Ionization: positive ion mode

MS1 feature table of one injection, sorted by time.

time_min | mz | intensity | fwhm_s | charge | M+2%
7.40 | 947.414 | 3.0e0 | 6 | - | -
7.40 | 204.916 | 3.0e0 | 8 | - | -
7.41 | 300.863 | 9.2e0 | 6 | - | -
7.41 | 131.970 | 3.0e0 | 6 | - | -
7.43 | 124.957 | 1.0e1 | 7 | - | -
7.43 | 121.959 | 6.1e0 | 6 | - | -
7.45 | 109.967 | 1.8e1 | 17 | - | -
7.45 | 158.004 | 1.6e1 | 20 | - | -
7.46 | 400.791 | 4.1e0 | 10 | - | -
7.48 | 223.986 | 9.1e0 | 6 | - | -
7.50 | 144.967 | 8.7e0 | 7 | - | -
7.50 | 100.224 | 6.1e0 | 11 | - | -
7.55 | 124.962 | 1.7e1 | 5 | - | -
7.55 | 126.961 | 1.1e1 | 7 | - | -
7.57 | 100.956 | 1.9e1 | 4 | - | -
7.57 | 267.897 | 1.4e1 | 20 | - | -
7.57 | 297.868 | 6.1e0 | 14 | - | -
7.58 | 147.929 | 1.0e1 | 11 | - | -
7.58 | 731.278 | 5.1e0 | 8 | - | -
7.60 | 185.984 | 1.2e1 | 13 | - | -
7.60 | 282.879 | 4.1e0 | 9 | - | -
7.62 | 189.928 | 1.1e1 | 14 | - | -
7.62 | 102.952 | 7.1e0 | 10 | - | -
7.62 | 128.027 | 5.1e0 | 7 | - | -
7.64 | 159.963 | 1.3e1 | 6 | - | -
7.64 | 100.317 | 5.6e0 | 6 | - | -
7.64 | 165.981 | 5.1e0 | 13 | - | -
7.64 | 331.834 | 4.1e0 | 10 | - | -
7.65 | 116.973 | 1.4e1 | 12 | - | -
7.65 | 124.957 | 1.2e1 | 13 | - | -
7.65 | 100.270 | 5.1e0 | 7 | - | -
7.67 | 211.430 | 1.2e1 | 8 | - | -
7.67 | 300.847 | 5.1e0 | 12 | - | -
7.69 | 126.968 | 1.3e1 | 10 | - | -
7.69 | 147.950 | 1.3e1 | 6 | - | -
7.69 | 259.859 | 1.1e1 | 16 | - | -
7.69 | 281.047 | 1.1e1 | 11 | - | -
7.69 | 108.902 | 4.5e0 | 12 | - | -
7.69 | 101.249 | 4.1e0 | 10 | - | -
7.70 | 108.958 | 1.9e1 | 11 | - | -
